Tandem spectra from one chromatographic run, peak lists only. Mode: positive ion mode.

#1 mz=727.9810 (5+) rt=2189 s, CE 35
699.021  100; 849.216  91; 837.051  30; 873.468  27; 695.655  23; 565.050  22; 845.187  16; 1951.366  13; 1920.606  11; 1976.890  11; 1988.837  10; 844.531  9; 705.704  9; 837.831  8.

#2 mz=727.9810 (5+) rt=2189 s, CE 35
849.240  100; 699.064  100; 837.474  38; 695.460  34; 1989.806  33; 565.057  31; 873.568  30; 1919.172  27; 844.708  26; 869.132  21; 1941.351  18; 1995.547  14; 1984.744  10; 1928.301  10.

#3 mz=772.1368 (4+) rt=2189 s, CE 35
1992.585  100; 957.836  81; 994.466  62; 741.768  57; 958.521  50; 995.092  42; 1981.175  41; 1968.073  34; 957.026  33; 1925.825  33; 1960.745  32; 920.080  30; 989.189  28; 746.218  27.

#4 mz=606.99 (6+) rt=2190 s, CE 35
1955.453  100; 699.092  97; 679.659  95; 1924.486  84; 582.783  79; 1979.693  69; 1911.097  54; 1971.888  42; 763.254  37; 1988.081  36; 1967.600  29; 672.225  25; 565.139  23; 622.663  22.

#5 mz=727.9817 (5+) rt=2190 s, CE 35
698.948  100; 849.125  86; 1962.668  63; 837.119  40; 565.032  36; 1953.507  36; 695.424  31; 873.451  28; 844.822  28; 1987.107  27; 1969.105  17; 869.105  13; 1989.181  11; 1942.596  11.

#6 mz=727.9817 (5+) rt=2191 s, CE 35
699.040  100; 849.272  83; 1920.420  31; 1951.078  27; 1975.740  27; 837.034  27; 844.831  25; 564.911  25; 695.546  24; 873.429  24; 837.812  19; 1990.337  17; 1979.632  17; 1994.825  16.

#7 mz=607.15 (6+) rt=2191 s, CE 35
1998.929  100; 699.059  87; 679.574  82; 582.769  75; 1997.684  38; 1996.911  37; 1988.582  31; 1982.981  29; 763.308  28; 765.766  28; 565.115  27; 1902.488  26; 695.647  22; 676.252  21.

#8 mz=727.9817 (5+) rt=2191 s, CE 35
698.969  100; 849.168  61; 1983.431  54; 1946.578  43; 1957.578  38; 837.084  38; 695.602  28; 1974.386  27; 1969.666  23; 1953.777  18; 564.905  18; 1956.709  17; 1940.804  16; 1994.727  15.

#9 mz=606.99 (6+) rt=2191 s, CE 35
679.671  100; 699.060  86; 582.852  83; 1948.771  46; 1913.936  42; 695.663  34; 672.130  29; 1915.084  28; 745.695  26; 622.721  23; 1972.332  22; 765.669  22; 1986.255  20; 1911.902  19.

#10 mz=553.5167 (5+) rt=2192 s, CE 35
650.657  100; 583.061  51; 1977.839  34; 1936.191  21; 520.777  19; 1957.745  17; 526.596  15; 620.622  12; 693.256  12; 517.230  10; 1997.783  10; 1917.423  10; 1946.352  10; 646.858  9.

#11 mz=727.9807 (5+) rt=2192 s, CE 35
699.035  100; 849.160  56; 1953.713  39; 837.204  38; 1977.067  33; 695.596  27; 1952.543  24; 873.657  22; 1937.825  18; 1930.495  17; 564.993  17; 844.706  17; 849.925  15; 1975.956  15.

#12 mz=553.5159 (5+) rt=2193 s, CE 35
650.778  100; 583.183  54; 520.790  29; 526.657  16; 620.814  15; 1940.558  13; 1995.069  12; 611.689  12; 1937.860  12; 1993.321  11; 1914.807  10; 1974.060  8; 1874.621  7; 646.177  7.

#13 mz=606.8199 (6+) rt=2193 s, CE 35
1997.628  100; 679.639  36; 582.787  24; 699.243  20; 745.511  14; 1987.387  11; 565.104  10; 1992.316  10; 716.592  10; 579.862  9; 1856.001  9; 1892.685  8; 1981.198  8; 765.848  8.

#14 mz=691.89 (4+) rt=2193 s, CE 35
650.666  100; 1980.195  91; 620.633  31; 815.193  29; 867.300  28; 1954.645  24; 1982.332  21; 582.876  20; 777.632  19; 1991.632  19; 646.526  16; 658.774  13; 1998.134  12; 1957.045  12.

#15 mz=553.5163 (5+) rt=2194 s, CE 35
650.667  100; 583.170  45; 1993.847  30; 520.659  28; 1976.606  23; 1951.891  21; 1965.380  18; 620.809  16; 611.500  13; 1939.322  10; 526.597  9; 739.858  9; 1957.414  9; 1972.100  8.

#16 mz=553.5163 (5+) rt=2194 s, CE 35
650.765  100; 583.101  42; 520.685  29; 1947.019  29; 620.752  17; 526.577  16; 1932.280  15; 739.843  12; 437.330  9; 465.791  9; 777.300  7; 1985.143  6; 583.931  6; 517.269  5.

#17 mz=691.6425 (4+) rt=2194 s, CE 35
650.658  100; 620.794  41; 815.094  31; 867.185  23; 583.015  21; 1999.543  16; 1993.459  13; 1981.717  13; 1973.611  12; 777.444  12; 1959.755  10; 1997.386  10; 646.471  9; 1978.539  8.

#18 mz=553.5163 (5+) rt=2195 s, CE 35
650.600  100; 583.066  39; 520.569  30; 1972.471  27; 739.668  13; 620.560  12; 526.489  10; 611.563  10; 517.376  10; 465.682  9; 658.506  8; 733.891  8; 1988.942  7; 1909.243  7.

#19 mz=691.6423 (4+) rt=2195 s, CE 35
650.743  100; 620.805  41; 815.244  38; 867.419  34; 583.031  25; 1966.605  21; 646.570  20; 777.501  18; 1996.523  17; 658.748  13; 1939.567  10; 1993.050  8; 1967.632  6; 550.039  6.

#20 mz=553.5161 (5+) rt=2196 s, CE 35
650.684  100; 583.138  37; 520.659  32; 526.526  13; 620.784  12; 611.435  10; 739.695  10; 465.694  8; 437.390  7; 646.359  6; 1976.818  6; 658.665  6; 1961.408  5; 1906.744  5.

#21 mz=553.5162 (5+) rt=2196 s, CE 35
650.750  100; 583.035  33; 520.822  27; 1972.491  15; 583.642  12; 620.766  12; 526.561  11; 1959.251  10; 739.744  10; 465.676  9; 611.551  8; 1975.198  8; 517.252  7; 1978.164  6.

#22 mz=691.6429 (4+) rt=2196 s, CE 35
650.690  100; 620.795  41; 815.213  37; 867.174  31; 646.482  21; 582.925  19; 777.436  19; 1955.083  16; 658.736  13; 1959.884  11; 1997.122  9; 739.800  7; 1973.334  7; 1999.140  7.

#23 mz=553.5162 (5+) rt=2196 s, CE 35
650.565  100; 583.093  37; 520.635  32; 526.453  17; 1999.635  17; 620.673  12; 646.289  10; 611.532  10; 517.211  10; 1987.423  9; 437.421  8; 739.716  8; 777.471  7; 435.367  6.

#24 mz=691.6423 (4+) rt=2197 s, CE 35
650.737  100; 620.664  31; 815.187  27; 867.233  25; 583.079  16; 777.626  12; 1951.014  9; 646.389  9; 1989.063  7; 647.201  7; 815.880  7; 1837.435  7; 658.764  6; 739.700  6.

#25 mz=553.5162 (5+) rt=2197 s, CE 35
650.626  100; 583.032  37; 1999.767  37; 520.644  35; 526.495  15; 739.740  12; 1968.075  12; 1991.911  11; 1893.517  11; 620.691  10; 611.610  7; 646.689  6; 1983.971  5; 517.174  5.

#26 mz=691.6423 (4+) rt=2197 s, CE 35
650.741  100; 867.302  34; 620.807  30; 815.246  26; 582.999  18; 646.616  18; 777.569  14; 1998.782  13; 1991.060  9; 658.693  7; 739.691  5; 1975.026  5; 1980.406  4.

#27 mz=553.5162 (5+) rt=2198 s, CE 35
650.756  100; 520.844  36; 583.281  36; 1999.266  26; 526.537  15; 620.787  14; 1988.812  11; 739.878  9; 1956.608  8; 1921.029  8; 611.644  7; 777.383  6; 646.479  6; 517.286  5.

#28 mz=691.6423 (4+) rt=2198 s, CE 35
650.598  100; 815.090  34; 620.687  29; 867.127  27; 582.993  22; 646.373  16; 777.349  16; 1944.800  12; 1843.457  10; 1997.411  9; 658.659  8; 1983.255  6; 905.670  5; 809.460  4.

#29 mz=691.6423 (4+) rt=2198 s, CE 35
650.798  100; 620.790  24; 867.341  20; 815.143  20; 1980.472  19; 583.073  16; 646.596  13; 777.524  10; 809.504  7; 815.930  7; 1892.397  6; 868.051  5; 1993.881  5; 1973.482  5.

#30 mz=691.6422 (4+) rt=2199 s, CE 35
650.593  100; 620.588  39; 815.086  27; 867.143  24; 777.420  21; 582.951  19; 646.272  17; 658.566  14; 1936.003  11; 905.582  7; 1984.628  7; 1989.144  6; 1967.812  6; 873.793  5.

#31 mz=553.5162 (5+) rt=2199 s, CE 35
650.734  100; 583.248  47; 520.776  33; 1982.722  25; 620.659  17; 526.695  13; 1991.295  13; 1981.698  10; 646.735  10; 739.755  10; 1988.738  9; 611.656  7; 465.849  7; 1995.652  7.

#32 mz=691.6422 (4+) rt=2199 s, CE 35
650.781  100; 620.749  30; 815.311  27; 867.405  27; 777.581  18; 646.612  17; 583.131  15; 1995.499  11; 1987.159  6; 1925.587  5; 1939.869  5; 658.585  4.

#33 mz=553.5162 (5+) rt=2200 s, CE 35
650.839  100; 583.271  34; 520.825  30; 611.571  13; 620.805  11; 526.601  9; 1941.741  8; 739.881  7; 1963.039  7; 646.550  7; 1955.912  7; 1974.976  6; 465.671  6; 1915.918  6.

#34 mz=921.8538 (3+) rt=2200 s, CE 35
647.258  100; 1471.853  72; 867.236  60; 1980.922  45; 910.870  39; 1472.912  35; 1828.698  30; 857.639  28; 954.306  27; 873.558  26; 1192.071  23; 1123.423  20; 1018.615  19; 1051.905  17.

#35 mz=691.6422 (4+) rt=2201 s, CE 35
650.606  100; 620.588  39; 815.133  33; 867.101  30; 646.335  21; 582.981  20; 1924.784  16; 777.394  14; 658.644  12; 1982.051  9; 873.770  8; 905.520  6; 1985.303  6; 739.660  6.

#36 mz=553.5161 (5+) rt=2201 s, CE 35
650.766  100; 520.836  33; 583.497  30; 582.857  18; 620.737  15; 526.573  15; 739.853  14; 1996.787  12; 646.592  10; 517.478  7; 611.512  6; 437.559  6; 777.624  6; 435.409  5.

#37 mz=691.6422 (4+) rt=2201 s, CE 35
650.813  100; 620.688  26; 815.233  22; 867.597  18; 582.964  15; 777.565  11; 646.711  10; 866.962  9; 1955.264  8; 1986.114  8; 658.628  6; 1885.588  5; 1946.567  5; 816.116  4.

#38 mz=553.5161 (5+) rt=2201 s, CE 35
650.855  100; 583.298  35; 520.804  33; 620.823  13; 526.658  12; 1992.338  11; 611.758  9; 739.609  9; 646.491  8; 437.498  7; 465.844  7; 1980.698  6; 435.389  5; 740.300  5.

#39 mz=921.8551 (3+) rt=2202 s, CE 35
1950.749  100; 1972.700  52; 1471.843  29; 1873.197  29; 910.673  29; 647.196  26; 1979.036  25; 1990.824  23; 867.395  20; 1192.004  15; 1472.899  12; 638.736  10; 1999.720  10; 861.126  9.

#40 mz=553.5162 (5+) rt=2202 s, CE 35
650.858  100; 583.258  33; 520.844  32; 526.701  11; 739.992  10; 620.704  8; 584.114  7; 646.454  6; 517.384  5; 611.739  5; 621.307  5; 777.555  5; 435.390  4.

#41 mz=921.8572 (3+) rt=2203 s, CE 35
1994.156  100; 1970.030  57; 1471.828  57; 647.195  55; 1982.435  47; 867.298  40; 1472.991  38; 910.604  37; 861.505  26; 1256.096  24; 638.306  23; 1191.905  22; 954.404  22; 1990.788  21.

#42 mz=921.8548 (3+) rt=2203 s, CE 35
647.240  100; 1907.918  77; 1471.918  67; 867.110  59; 1472.904  58; 1974.115  43; 1930.004  37; 1018.603  36; 873.868  35; 1123.533  31; 638.165  29; 1192.157  28; 1977.278  28; 954.800  26.

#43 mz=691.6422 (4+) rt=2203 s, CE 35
650.912  100; 815.300  32; 620.850  28; 867.389  21; 777.587  14; 646.702  14; 582.964  11; 658.910  9; 1988.964  7; 583.643  4; 1957.926  4.

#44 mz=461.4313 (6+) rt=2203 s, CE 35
549.923  100; 555.017  72; 1961.829  58; 412.658  51; 437.443  46; 550.727  44; 435.379  39; 509.893  29; 380.381  28; 476.818  26; 1982.814  24; 1959.390  21; 480.419  19; 482.398  19.

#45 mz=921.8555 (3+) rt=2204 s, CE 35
647.213  100; 1965.466  86; 1472.884  76; 910.624  75; 1471.880  68; 867.203  48; 954.360  46; 638.406  30; 1123.487  28; 857.717  27; 1191.965  26; 1018.558  24; 861.173  23; 873.302  23.

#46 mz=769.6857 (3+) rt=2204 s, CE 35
720.713  100; 849.262  39; 758.511  32; 598.424  30; 615.606  27; 721.588  25; 913.251  23; 855.449  22; 740.359  21; 684.242  20; 970.496  19; 1910.859  17; 1995.903  15; 611.389  14.

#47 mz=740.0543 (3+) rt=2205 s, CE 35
961.298  100; 962.213  35; 680.057  35; 1997.259  17; 678.923  15; 1923.175  14; 926.292  13; 1017.830  13; 1993.538  13; 1019.664  12; 1019.055  11; 1988.033  11; 927.442  10; 727.924  10.

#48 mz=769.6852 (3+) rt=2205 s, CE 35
720.751  100; 849.171  57; 855.694  50; 1960.908  36; 721.509  32; 758.370  27; 598.488  26; 684.133  22; 599.462  20; 615.611  18; 1998.818  16; 647.326  16; 713.413  16; 740.368  15.

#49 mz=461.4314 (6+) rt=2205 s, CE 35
549.972  100; 555.080  53; 412.772  39; 509.942  34; 1962.102  30; 435.379  28; 380.429  27; 437.661  25; 1939.843  22; 477.120  20; 482.337  20; 550.994  20; 526.583  18; 322.207  17.

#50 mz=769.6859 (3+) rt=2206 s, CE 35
720.773  100; 1967.882  51; 598.429  29; 1971.282  26; 1942.957  24; 849.078  24; 849.821  21; 758.918  20; 855.458  19; 856.167  19; 740.294  19; 721.565  17; 904.789  15; 684.070  15.

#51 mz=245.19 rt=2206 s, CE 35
85.905  100; 199.087  31; 227.067  22; 132.012  7.

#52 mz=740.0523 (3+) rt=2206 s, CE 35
961.270  100; 1978.439  64; 679.834  28; 1019.176  28; 1964.119  19; 1985.396  19; 1982.111  17; 678.986  17; 1956.136  15; 926.907  10; 673.774  9; 1017.816  9; 1991.470  9; 724.936  8.

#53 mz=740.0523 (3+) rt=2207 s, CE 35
961.299  100; 679.868  39; 1991.673  26; 679.018  22; 1019.692  21; 962.234  20; 1946.211  18; 1997.205  16; 1989.374  15; 1017.876  15; 1999.625  13; 641.601  13; 1898.857  12; 1018.909  11.

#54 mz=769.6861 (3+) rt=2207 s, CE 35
1995.003  100; 720.747  64; 855.787  24; 1953.100  21; 598.399  21; 758.424  20; 849.300  17; 615.552  14; 970.254  14; 684.083  13; 740.311  12; 840.343  8; 1984.112  8; 689.998  8.

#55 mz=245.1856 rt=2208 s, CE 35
86.017  100; 227.048  25; 199.038  21; 132.003  12.

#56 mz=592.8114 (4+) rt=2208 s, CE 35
746.204  100; 713.001  32; 1979.107  11; 713.689  10; 742.518  8; 736.605  6; 559.856  6; 1982.662  6; 584.232  6; 1995.932  5; 740.350  5; 555.661  4; 1943.939  4.

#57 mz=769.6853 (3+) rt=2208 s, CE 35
1997.292  100; 720.676  92; 1986.411  54; 1999.789  41; 855.822  37; 849.197  36; 1970.349  34; 840.415  26; 740.466  25; 598.379  25; 1982.782  25; 684.372  24; 970.348  24; 615.560  19.

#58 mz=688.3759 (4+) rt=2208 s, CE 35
485.513  100; 892.437  95; 891.564  61; 585.476  29; 969.593  26; 872.591  19; 617.988  17; 970.646  14; 1997.185  13; 794.226  13; 1955.911  12; 1983.905  12; 1982.253  12; 873.744  11.

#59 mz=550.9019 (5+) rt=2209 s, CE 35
485.561  100; 712.216  28; 525.980  28; 665.108  27; 585.737  27; 518.338  26; 1941.786  23; 594.943  23; 647.709  21; 535.268  19; 648.599  18; 729.229  17; 639.384  14; 657.253  14.

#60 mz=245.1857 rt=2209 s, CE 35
86.002  100; 227.007  30; 199.109  24; 132.038  12.

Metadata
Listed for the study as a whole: food metagenome, blank sample
Mass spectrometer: LTQ-FT (Thermo Fisher Scientific)
This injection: organism: food metagenome; food: Pork hum
Project: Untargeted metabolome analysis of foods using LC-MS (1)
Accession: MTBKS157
